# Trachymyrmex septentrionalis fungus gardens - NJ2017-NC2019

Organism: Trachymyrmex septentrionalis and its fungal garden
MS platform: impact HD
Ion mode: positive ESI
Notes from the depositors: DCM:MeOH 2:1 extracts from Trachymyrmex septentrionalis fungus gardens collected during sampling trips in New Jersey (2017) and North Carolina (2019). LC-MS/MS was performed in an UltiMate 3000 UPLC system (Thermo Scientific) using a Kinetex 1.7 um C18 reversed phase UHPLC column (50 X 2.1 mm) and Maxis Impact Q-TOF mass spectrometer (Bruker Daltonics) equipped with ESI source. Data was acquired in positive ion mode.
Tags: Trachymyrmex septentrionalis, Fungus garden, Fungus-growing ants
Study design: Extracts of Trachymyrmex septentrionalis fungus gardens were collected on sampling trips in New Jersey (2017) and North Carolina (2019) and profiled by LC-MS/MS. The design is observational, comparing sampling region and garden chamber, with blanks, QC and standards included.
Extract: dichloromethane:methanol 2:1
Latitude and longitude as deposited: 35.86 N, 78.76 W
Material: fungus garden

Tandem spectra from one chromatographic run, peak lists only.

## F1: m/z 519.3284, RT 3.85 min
519.3239[999]; 455.3060[473]; 469.2937[463]; 187.1259[458]; 517.3058[320]; 145.0738[298]; 185.1102[286]; 173.1088[266]; 133.0727[260]; 203.1207[252]; 171.0928[250]; 470.2957[243]; 159.0914[242]; 143.0580[212]

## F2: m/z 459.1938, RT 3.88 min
459.1926[999]; 205.0265[747]; 250.0653[188]; 206.0304[115]; 133.0723[93]; 121.0707[63]; 159.0910[57]; 457.2927[49]; 161.1092[47]; 147.0899[45]; 285.1744[44]; 119.0543[43]; 191.0833[42]; 441.3290[40]

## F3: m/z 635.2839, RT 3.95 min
329.1249[999]; 269.0999[437]; 347.1366[207]; 330.1281[189]; 225.1068[69]; 270.1036[66]; 348.1404[39]

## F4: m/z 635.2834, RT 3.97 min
329.1249[999]; 269.0998[422]; 347.1370[189]; 330.1284[189]; 270.1033[79]; 225.1065[70]

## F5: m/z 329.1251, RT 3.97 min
203.0862[999]; 143.0587[304]; 171.0567[268]; 269.1000[223]; 159.0569[199]; 329.1238[168]; 267.1593[133]; 159.0905[123]; 313.1675[113]; 131.0561[108]; 145.0408[99]; 157.0780[98]; 189.0706[97]; 229.1032[92]

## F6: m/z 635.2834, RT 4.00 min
329.1248[999]; 269.0997[287]; 330.1279[228]; 347.1356[161]; 333.1935[142]; 331.1376[98]; 225.1072[89]; 270.1032[63]; 348.1388[41]; 331.1796[39]

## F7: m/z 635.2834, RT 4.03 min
329.1260[999]; 269.0994[287]; 347.1361[236]; 330.1280[193]; 225.1078[123]; 270.1041[89]; 331.1387[68]; 348.1401[56]; 633.3475[36]

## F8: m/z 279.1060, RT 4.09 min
201.0256[999]; 219.0374[849]; 173.0274[114]; 220.0416[74]; 202.0287[66]; 171.0117[38]; 105.0369[38]

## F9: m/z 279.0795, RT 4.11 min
201.0256[999]; 279.0792[940]; 219.0378[780]; 202.0298[104]; 173.0268[100]; 220.0396[74]

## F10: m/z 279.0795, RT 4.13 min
201.0257[999]; 279.0779[723]; 219.0380[682]; 202.0300[145]; 173.0274[133]; 220.0437[79]; 135.0502[48]; 105.0401[44]; 91.0182[40]; 118.0455[39]

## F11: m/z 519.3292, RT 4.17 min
187.1260[999]; 437.2989[983]; 391.2913[884]; 185.1111[858]; 249.1307[771]; 455.3080[675]; 409.3041[665]; 201.1432[638]; 173.1092[597]; 203.1237[553]; 419.2887[545]; 161.1076[542]; 199.1266[518]; 119.0551[484]

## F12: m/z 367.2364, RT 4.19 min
367.2378[999]; 207.0792[159]; 119.0562[79]; 365.2180[50]; 91.0185[35]; 147.0553[33]; 135.0497[31]; 120.9954[30]

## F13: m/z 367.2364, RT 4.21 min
367.2359[999]; 123.0497[105]; 207.0822[104]; 105.0364[95]; 208.0847[84]; 365.1757[80]; 365.2241[75]; 221.1065[54]; 107.0185[47]; 145.0744[47]

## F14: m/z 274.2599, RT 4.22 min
274.2596[999]; 256.2471[205]; 106.0545[82]; 88.0409[77]; 102.0586[52]; 230.2292[24]; 257.2506[23]; 105.0357[21]; 79.0186[13]; 70.0260[13]; 212.2175[12]; 147.0919[11]; 117.0377[11]; 119.0553[9]

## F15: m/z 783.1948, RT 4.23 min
147.0175[999]; 441.1842[321]; 148.0211[102]; 442.1846[70]; 287.0419[55]; 119.0186[51]; 363.2071[46]; 209.0968[45]; 367.2354[39]; 473.2072[30]

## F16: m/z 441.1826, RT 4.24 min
232.0527[999]; 441.1818[495]; 233.0583[152]; 217.0286[71]; 229.0649[38]; 209.0974[35]; 231.0790[33]; 234.0620[31]

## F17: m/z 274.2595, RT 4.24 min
274.2598[999]; 256.2483[189]; 88.0403[111]; 106.0538[107]; 102.0584[59]; 230.2288[51]; 257.2514[33]; 151.0511[16]; 117.0392[14]; 91.0186[13]; 145.0740[13]; 105.0342[13]; 258.2558[13]; 95.0512[12]

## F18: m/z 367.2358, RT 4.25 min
367.2363[999]; 365.1814[107]; 145.0743[73]; 107.0196[66]; 207.0861[64]; 195.0779[53]; 147.0886[52]; 163.0471[52]

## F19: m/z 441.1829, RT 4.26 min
232.0528[999]; 441.1824[441]; 233.0564[130]; 229.0642[71]; 217.0287[71]; 234.0646[46]; 231.0808[33]; 189.0302[32]

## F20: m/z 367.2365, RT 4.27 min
367.2375[999]; 365.2209[133]; 247.0681[118]; 365.1826[105]; 229.0621[54]; 205.1033[53]

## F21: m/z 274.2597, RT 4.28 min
274.2587[999]; 256.2489[108]; 88.0403[84]; 119.0555[80]; 91.0191[78]; 106.0534[77]; 145.0765[72]; 131.0565[70]; 257.2513[52]; 147.0906[51]; 102.0572[46]

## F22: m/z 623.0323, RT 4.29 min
623.0320[999]; 540.0038[886]; 477.9850[324]; 558.0157[297]; 475.9905[213]; 393.9623[187]; 455.9824[172]; 415.9653[115]; 413.9700[108]; 541.0048[103]; 331.9417[93]; 351.9503[77]; 457.9795[60]; 289.9302[55]

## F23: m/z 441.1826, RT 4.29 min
441.1828[999]; 232.0535[841]; 217.0295[140]; 233.0578[119]; 147.0148[118]; 439.2628[112]; 203.0508[86]; 209.0988[86]; 177.0301[74]; 231.0790[72]; 161.0726[71]; 189.0311[66]; 199.0895[63]; 229.0652[61]

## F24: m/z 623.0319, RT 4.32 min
623.0311[999]; 540.0032[922]; 477.9854[360]; 558.0153[320]; 393.9627[223]; 475.9887[211]; 455.9829[210]; 413.9706[155]; 331.9437[136]; 415.9666[136]; 541.0070[115]; 351.9503[90]; 289.9304[79]; 329.9488[51]

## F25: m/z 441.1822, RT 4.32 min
441.1818[999]; 232.0514[960]; 147.0179[248]; 439.2443[124]; 233.0576[124]; 217.0269[106]; 123.0860[91]; 203.0466[88]; 121.0728[85]; 146.0772[58]; 81.0326[57]; 161.1059[56]; 189.0298[54]; 125.0681[54]

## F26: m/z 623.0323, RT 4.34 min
623.0322[999]; 540.0038[889]; 477.9852[341]; 558.0160[276]; 393.9632[226]; 475.9902[207]; 455.9819[168]; 413.9700[125]; 415.9671[115]; 331.9432[108]; 541.0071[93]; 351.9500[81]; 289.9304[61]; 457.9794[49]

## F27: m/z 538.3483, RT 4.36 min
184.0510[999]; 520.3387[182]; 104.0738[115]; 124.9707[85]; 185.0554[54]; 86.0611[51]; 538.3436[48]; 521.3399[36]; 189.1415[35]; 147.0153[32]; 109.0681[32]; 201.1441[31]; 536.3570[31]

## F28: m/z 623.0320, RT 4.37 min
623.0316[999]; 540.0042[870]; 477.9851[386]; 558.0157[291]; 393.9632[233]; 475.9903[220]; 455.9834[184]; 415.9666[144]; 413.9700[127]; 331.9436[125]; 541.0057[88]; 351.9500[84]; 289.9289[68]; 457.9796[57]

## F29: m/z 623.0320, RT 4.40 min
623.0317[999]; 540.0040[923]; 477.9851[341]; 558.0154[289]; 393.9632[220]; 475.9890[207]; 455.9819[182]; 413.9709[147]; 415.9663[129]; 331.9441[123]; 541.0059[103]; 351.9507[101]; 289.9308[62]; 457.9781[53]

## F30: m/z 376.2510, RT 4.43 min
376.2510[999]; 302.1742[356]; 292.1886[264]; 209.1089[188]; 293.1736[172]; 275.1602[125]; 218.1101[77]; 303.1772[72]; 208.1245[38]; 219.0937[31]; 125.0414[30]; 358.2381[28]; 274.1789[25]; 276.1642[22]

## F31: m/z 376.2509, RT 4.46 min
376.2505[999]; 302.1735[324]; 292.1902[265]; 209.1081[246]; 293.1746[199]; 275.1619[111]; 218.1090[93]; 208.1251[44]; 303.1767[44]; 125.0406[35]; 358.2422[34]; 210.1067[29]; 126.0269[18]; 343.2106[17]

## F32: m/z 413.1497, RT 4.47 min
413.1501[999]; 209.0966[187]; 205.0261[94]; 194.0743[85]; 147.0879[82]; 189.0287[74]; 204.0176[72]; 109.0717[67]; 217.0645[63]; 216.0551[61]; 175.0912[59]; 119.0560[59]; 398.1263[59]; 182.0655[55]

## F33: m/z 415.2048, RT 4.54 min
119.0551[999]; 209.0966[183]; 135.0520[118]; 107.0536[116]; 120.0587[105]; 181.0637[92]; 194.0730[45]; 91.0194[32]

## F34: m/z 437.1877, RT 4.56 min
437.1877[999]; 209.0973[131]; 194.0720[38]; 178.0764[32]; 251.0725[26]; 181.0639[25]; 119.0540[23]; 303.1041[22]; 168.0514[19]; 107.0534[14]; 131.0576[14]; 137.0320[13]; 133.0744[12]; 81.0340[12]

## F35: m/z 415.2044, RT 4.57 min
119.0550[999]; 209.0968[253]; 135.0525[167]; 120.0587[140]; 107.0534[81]; 181.0629[62]; 194.0732[58]; 178.0759[38]

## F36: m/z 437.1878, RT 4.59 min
437.1882[999]; 209.0964[247]; 181.0626[139]; 194.0729[121]; 168.0539[82]; 210.1018[54]; 178.0737[49]; 251.0703[46]; 107.0543[43]; 159.0930[41]; 95.0499[32]; 177.0695[29]; 162.0473[28]; 149.0686[26]

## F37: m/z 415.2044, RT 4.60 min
119.0553[999]; 209.0974[294]; 107.0536[188]; 135.0513[122]; 181.0635[118]; 91.0206[94]; 194.0728[83]; 178.0729[69]; 209.0576[67]; 159.0941[61]; 145.0737[54]; 121.0699[51]; 120.0603[50]; 105.0357[47]

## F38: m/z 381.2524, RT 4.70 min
381.2523[999]; 131.0553[69]; 379.2010[62]; 145.0741[45]; 133.0711[40]; 109.0711[33]; 145.0366[32]; 184.0488[30]

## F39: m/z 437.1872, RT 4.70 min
437.1881[999]; 209.0967[184]; 303.1069[133]; 181.0637[60]; 133.0719[55]; 175.1227[55]; 194.0761[54]; 178.0768[50]; 295.1365[46]; 135.0880[45]; 147.0163[45]; 216.0562[44]; 435.2337[38]; 304.1000[38]

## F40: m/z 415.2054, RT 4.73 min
119.0551[999]; 135.0521[153]; 107.0536[107]; 120.0593[105]; 133.0364[64]; 209.0974[61]; 91.0202[36]; 84.9938[35]

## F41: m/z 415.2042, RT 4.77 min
119.0547[999]; 133.0363[760]; 135.0513[250]; 209.0963[126]; 107.0535[116]; 120.0567[101]; 134.0396[86]; 147.0914[73]; 194.0679[60]; 216.0579[55]; 91.0189[54]; 105.0383[54]; 181.0619[53]; 173.0694[50]

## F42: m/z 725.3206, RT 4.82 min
725.3216[999]; 381.2529[77]; 665.2926[59]; 184.0527[48]; 723.4479[46]; 519.2397[43]; 723.3918[38]; 216.0580[37]; 382.2545[33]; 411.1690[30]; 579.2503[28]; 181.1037[28]; 520.2432[28]; 201.1403[28]

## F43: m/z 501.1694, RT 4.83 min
216.0563[999]; 501.1719[195]; 249.0579[162]; 193.0640[144]; 217.0594[138]; 208.0147[130]; 233.0604[112]; 499.3603[108]; 457.1739[106]; 221.0577[102]; 499.2999[87]; 498.3630[83]; 109.0690[75]; 139.0485[75]

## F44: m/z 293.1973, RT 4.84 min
293.1968[999]; 91.0200[134]; 107.0539[87]; 151.0854[85]; 105.0372[81]; 149.1059[74]; 121.0352[74]; 147.0569[73]; 163.0841[63]; 93.0381[58]; 147.0912[55]; 107.0167[50]; 223.1136[46]; 137.0319[43]

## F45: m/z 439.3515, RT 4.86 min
203.1591[999]; 191.1576[439]; 189.1414[358]; 437.1865[284]; 135.0885[179]; 133.0728[163]; 149.1067[145]; 204.1625[136]; 121.0702[131]; 249.1672[113]; 147.0903[110]; 163.1242[103]; 175.1254[96]; 161.1080[95]

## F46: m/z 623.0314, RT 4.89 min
623.0315[999]; 540.0041[932]; 477.9855[378]; 558.0150[290]; 393.9620[225]; 475.9881[206]; 455.9828[182]; 413.9696[155]; 415.9659[141]; 331.9425[130]; 541.0048[109]; 351.9502[95]; 289.9288[76]; 457.9782[58]

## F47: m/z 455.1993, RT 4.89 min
215.0494[999]; 455.1985[910]; 246.0684[727]; 216.0555[501]; 411.3567[298]; 203.1599[268]; 149.1037[243]; 191.1548[223]; 163.1246[217]; 425.1895[195]; 131.0561[170]; 203.0461[170]; 247.0721[168]; 189.1423[159]

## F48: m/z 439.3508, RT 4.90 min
203.1588[999]; 191.1576[611]; 189.1418[413]; 437.1854[272]; 135.0882[193]; 133.0724[170]; 204.1624[169]; 109.0688[120]; 147.0896[118]; 107.0531[115]; 119.0546[100]; 192.1609[94]; 201.1434[93]; 439.3510[92]

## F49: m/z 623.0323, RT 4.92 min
623.0319[999]; 540.0039[916]; 477.9856[375]; 558.0159[309]; 475.9898[216]; 393.9636[197]; 455.9822[193]; 413.9712[122]; 415.9647[120]; 541.0059[108]; 331.9433[86]; 351.9505[81]; 289.9298[59]; 457.9768[48]

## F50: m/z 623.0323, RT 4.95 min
623.0320[999]; 540.0034[883]; 477.9846[309]; 558.0160[263]; 393.9627[216]; 475.9898[181]; 455.9828[163]; 415.9654[117]; 331.9435[106]; 541.0075[95]; 413.9681[95]; 351.9496[76]; 289.9301[58]; 610.2438[52]

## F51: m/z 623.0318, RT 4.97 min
623.0315[999]; 540.0042[867]; 477.9849[362]; 558.0150[295]; 393.9633[216]; 475.9890[208]; 455.9839[181]; 415.9660[123]; 413.9695[123]; 331.9438[104]; 351.9503[85]; 541.0064[85]; 289.9298[70]; 457.9778[55]

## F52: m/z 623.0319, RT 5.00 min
623.0317[999]; 540.0037[966]; 477.9850[374]; 558.0150[332]; 393.9624[257]; 475.9889[222]; 455.9826[205]; 415.9667[142]; 413.9700[141]; 331.9428[114]; 541.0065[94]; 351.9502[88]; 289.9292[80]; 457.9791[68]

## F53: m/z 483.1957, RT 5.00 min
193.0643[999]; 313.2608[207]; 165.0659[194]; 133.0360[148]; 208.0888[119]; 194.0680[115]; 161.0342[61]; 105.0359[44]; 135.0520[43]; 209.0950[41]; 150.0421[41]; 481.3206[39]; 163.0495[39]; 151.0432[37]

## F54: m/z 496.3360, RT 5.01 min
184.0509[999]; 104.0745[226]; 496.3391[135]; 185.0546[80]; 86.0613[53]; 313.2661[44]

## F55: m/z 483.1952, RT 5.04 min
193.0644[999]; 313.2606[691]; 165.0668[242]; 194.0657[196]; 481.3156[176]; 350.1465[161]; 133.0360[156]; 135.0876[142]; 208.0887[142]; 161.1094[91]; 314.2656[88]; 209.0909[88]; 91.0205[86]; 105.0376[81]

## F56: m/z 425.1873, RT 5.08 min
216.0563[999]; 425.1865[417]; 217.0616[169]; 203.0474[126]; 201.0318[119]; 176.0214[108]; 213.0684[43]; 231.0799[36]

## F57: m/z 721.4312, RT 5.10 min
425.1872[999]; 426.1909[244]; 317.1974[146]; 216.0567[124]; 319.2128[93]; 209.0965[48]; 318.2291[45]; 217.0630[44]; 427.1944[43]; 321.2281[34]; 443.1957[33]; 320.2140[33]; 318.2007[32]

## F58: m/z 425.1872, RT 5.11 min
216.0563[999]; 425.1869[441]; 217.0615[177]; 201.0313[131]; 203.0475[117]; 176.0216[101]; 231.0810[36]; 213.0695[32]

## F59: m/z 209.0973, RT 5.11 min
151.0490[999]; 163.0508[972]; 179.0474[930]; 181.0632[806]; 147.0175[775]; 178.0755[767]; 119.0187[635]; 135.0522[597]; 194.0724[562]; 107.0167[523]; 153.0285[506]; 91.0195[472]; 148.0251[440]; 121.0346[408]

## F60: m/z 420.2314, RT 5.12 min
209.0974[999]; 181.0631[246]; 194.0728[224]; 178.0758[174]; 210.1005[128]; 168.0542[102]; 216.0569[59]; 166.0379[39]; 177.0676[36]; 179.0477[34]; 179.0816[33]; 195.0763[30]

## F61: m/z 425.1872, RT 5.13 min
216.0563[999]; 425.1866[441]; 217.0614[197]; 201.0314[118]; 203.0469[115]; 176.0211[87]; 231.0812[37]; 213.0679[30]

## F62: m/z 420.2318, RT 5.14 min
209.0970[999]; 194.0724[238]; 181.0634[221]; 178.0759[176]; 210.1004[122]; 168.0536[93]; 216.0558[54]; 195.0752[37]; 163.0497[36]; 179.0474[33]; 177.0668[30]; 166.0373[30]

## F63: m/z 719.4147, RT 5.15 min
425.1869[999]; 317.1964[300]; 426.1899[233]; 216.0570[102]; 209.0976[59]; 318.2005[56]; 427.1937[41]; 319.2128[37]

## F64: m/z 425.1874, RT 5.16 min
216.0564[999]; 425.1866[427]; 217.0617[212]; 201.0314[136]; 203.0480[122]; 176.0208[93]; 213.0690[51]; 234.0703[41]

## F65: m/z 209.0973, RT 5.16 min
163.0511[999]; 179.0474[914]; 178.0756[747]; 151.0488[687]; 147.0169[627]; 181.0629[579]; 119.0183[551]; 194.0722[549]; 153.0285[527]; 148.0248[508]; 135.0522[457]; 107.0172[444]; 147.0533[379]; 91.0195[362]

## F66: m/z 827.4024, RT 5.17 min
425.1874[999]; 426.1913[261]; 216.0566[124]; 427.1950[39]; 217.0620[33]; 184.0510[32]

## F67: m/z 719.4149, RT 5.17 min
425.1879[999]; 317.1959[355]; 426.1897[245]; 216.0561[131]; 318.2008[87]; 349.2239[86]; 209.0960[52]; 395.1769[39]; 217.0632[38]; 443.1982[30]

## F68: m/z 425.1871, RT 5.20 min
216.0561[999]; 425.1909[162]; 201.0308[114]; 217.0620[108]; 133.0736[74]; 121.0694[48]; 145.0372[45]; 211.1249[41]; 213.1440[41]; 406.2310[41]; 422.2333[38]; 147.0879[37]; 81.0322[36]; 394.3074[33]

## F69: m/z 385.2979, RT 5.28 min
130.0202[999]; 84.0088[289]; 129.0363[251]; 256.2474[207]; 147.0512[185]; 225.0261[98]; 337.1922[98]; 131.0239[80]; 95.0514[67]; 135.0879[66]; 101.0393[60]; 370.0726[60]; 83.0245[59]; 148.0497[59]

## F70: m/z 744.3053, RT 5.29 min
520.2428[999]; 744.3015[801]; 460.2216[741]; 492.2500[702]; 591.2606[615]; 592.2648[600]; 521.2468[441]; 461.2284[348]; 505.2193[319]; 531.2361[222]; 493.2515[221]; 559.2314[207]; 593.2673[158]; 519.2361[156]

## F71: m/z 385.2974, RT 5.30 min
130.0210[999]; 84.0082[205]; 225.0233[203]; 129.0369[159]; 147.0503[152]; 256.2466[139]; 83.0246[63]; 299.0486[58]; 131.0235[55]; 223.0461[53]; 283.0150[46]; 281.0383[39]; 95.0491[31]

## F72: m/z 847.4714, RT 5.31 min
847.4700[999]; 184.0516[294]; 845.4988[59]; 209.0962[55]; 313.2643[49]; 845.4553[44]; 591.2278[43]; 314.2628[43]; 216.0558[26]; 123.0141[23]; 844.5508[22]; 337.2274[22]; 259.1621[21]; 341.1972[21]

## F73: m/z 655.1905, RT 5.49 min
595.1675[999]; 597.1661[527]; 596.1696[318]; 599.1650[229]; 598.1669[206]; 655.1908[191]; 626.1501[111]; 184.0515[73]; 628.1489[57]; 495.1497[54]; 522.1372[51]; 600.1650[50]; 627.1672[46]; 493.0973[41]

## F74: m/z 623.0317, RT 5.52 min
623.0316[999]; 540.0032[847]; 477.9854[337]; 558.0145[267]; 455.9810[180]; 475.9890[168]; 393.9629[160]; 413.9693[120]; 331.9427[112]; 415.9672[106]; 541.0051[97]; 545.2178[93]; 605.2394[91]; 607.2537[73]

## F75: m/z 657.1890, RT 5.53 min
595.1682[999]; 597.1640[549]; 599.1640[347]; 596.1749[345]; 598.1686[250]; 655.1932[226]; 657.1852[135]; 600.1659[111]; 626.1471[109]; 628.1499[104]; 495.1449[99]; 184.0511[80]; 655.2744[72]; 630.1448[62]

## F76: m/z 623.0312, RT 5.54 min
623.0318[999]; 540.0034[931]; 477.9845[361]; 558.0153[273]; 393.9630[219]; 475.9904[189]; 455.9825[178]; 415.9674[122]; 413.9695[118]; 331.9420[106]; 541.0056[94]; 351.9501[75]; 457.9781[57]; 289.9296[57]

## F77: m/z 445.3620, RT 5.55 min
445.3627[999]; 175.0894[341]; 135.0888[320]; 427.3483[266]; 443.3371[255]; 109.0696[235]; 157.0763[218]; 145.0757[191]; 161.0713[189]; 147.0898[181]; 133.0711[178]; 159.0918[175]; 107.0525[173]; 409.3397[171]

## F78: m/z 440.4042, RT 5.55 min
340.3107[999]; 283.2495[568]; 440.4041[473]; 341.3130[225]; 284.2530[150]; 300.2787[95]; 102.0579[94]; 109.0693[54]; 95.0498[51]; 123.0855[47]; 145.0736[41]; 173.1083[36]; 175.1246[32]; 147.0890[32]

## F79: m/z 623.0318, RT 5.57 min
623.0317[999]; 540.0038[910]; 477.9849[353]; 558.0159[306]; 393.9646[198]; 475.9886[177]; 455.9835[170]; 415.9647[128]; 331.9424[123]; 413.9709[120]; 541.0073[104]; 605.2402[91]; 545.2180[90]; 351.9501[74]

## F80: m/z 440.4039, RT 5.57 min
340.3108[999]; 283.2499[829]; 440.4033[467]; 341.3144[257]; 284.2511[173]; 300.2798[165]; 102.0584[138]; 161.1076[131]; 121.0720[100]; 95.0514[92]; 109.0685[86]; 147.0887[69]; 135.0884[68]; 145.0746[62]

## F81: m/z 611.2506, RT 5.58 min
609.2703[999]; 549.2461[106]; 591.2622[92]; 519.2393[48]; 550.2509[35]; 593.2421[33]; 533.2180[31]

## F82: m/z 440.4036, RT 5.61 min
340.3114[999]; 283.2497[600]; 440.4044[501]; 341.3134[193]; 284.2510[191]; 102.0590[158]; 123.0883[108]; 300.2782[106]; 121.0714[102]; 109.0679[75]; 95.0510[66]; 133.0729[65]; 189.1411[51]; 159.0915[51]

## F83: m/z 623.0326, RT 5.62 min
623.0315[999]; 540.0036[912]; 477.9853[342]; 558.0143[312]; 393.9623[224]; 605.2393[207]; 545.2160[194]; 475.9878[191]; 455.9827[182]; 413.9691[149]; 415.9655[121]; 331.9424[111]; 541.0066[108]; 573.2141[93]

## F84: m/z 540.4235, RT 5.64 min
340.3107[999]; 283.2495[365]; 540.4233[277]; 341.3135[193]; 123.0864[193]; 102.0572[103]; 366.3224[47]; 284.2561[46]; 342.3246[36]; 81.0339[35]; 300.2747[33]

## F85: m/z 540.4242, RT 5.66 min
340.3107[999]; 283.2484[390]; 341.3128[236]; 540.4244[220]; 123.0874[130]; 102.0579[90]; 284.2520[67]; 119.0559[56]; 366.3271[39]; 342.3191[34]; 124.0913[33]; 81.0338[32]

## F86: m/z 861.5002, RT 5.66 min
184.0510[999]; 859.5102[355]; 313.2598[295]; 858.4915[175]; 689.3569[155]; 729.3871[146]; 775.4317[127]; 649.3298[118]; 735.4003[116]; 858.5392[114]; 119.0545[95]; 776.4323[94]; 816.4658[92]; 121.0704[92]

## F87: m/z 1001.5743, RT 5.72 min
843.4755[999]; 1001.5734[838]; 844.4799[475]; 897.5250[244]; 967.5651[234]; 955.5257[187]; 363.0821[132]; 968.5639[128]; 898.5319[125]; 347.0840[123]; 845.4830[114]; 999.5869[109]; 956.5388[92]; 983.5616[91]

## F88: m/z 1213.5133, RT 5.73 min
607.2547[999]; 608.2578[374]; 609.2649[160]; 610.2745[36]

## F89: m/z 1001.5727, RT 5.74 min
843.4756[999]; 1001.5716[708]; 844.4801[431]; 967.5634[294]; 955.5300[269]; 956.5328[178]; 659.3621[129]; 968.5671[122]; 897.5203[113]; 845.4836[112]; 347.0847[99]; 363.0791[94]; 937.5181[80]; 969.5822[76]

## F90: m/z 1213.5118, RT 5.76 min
607.2550[999]; 608.2579[407]; 609.2639[127]; 610.2715[30]

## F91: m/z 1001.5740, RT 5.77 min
843.4765[999]; 1001.5737[942]; 967.5664[412]; 844.4750[394]; 955.5278[363]; 999.5911[232]; 968.5687[202]; 956.5338[194]; 659.3661[155]; 937.5168[136]; 845.4852[127]; 347.0835[125]; 363.0745[107]; 209.0975[101]
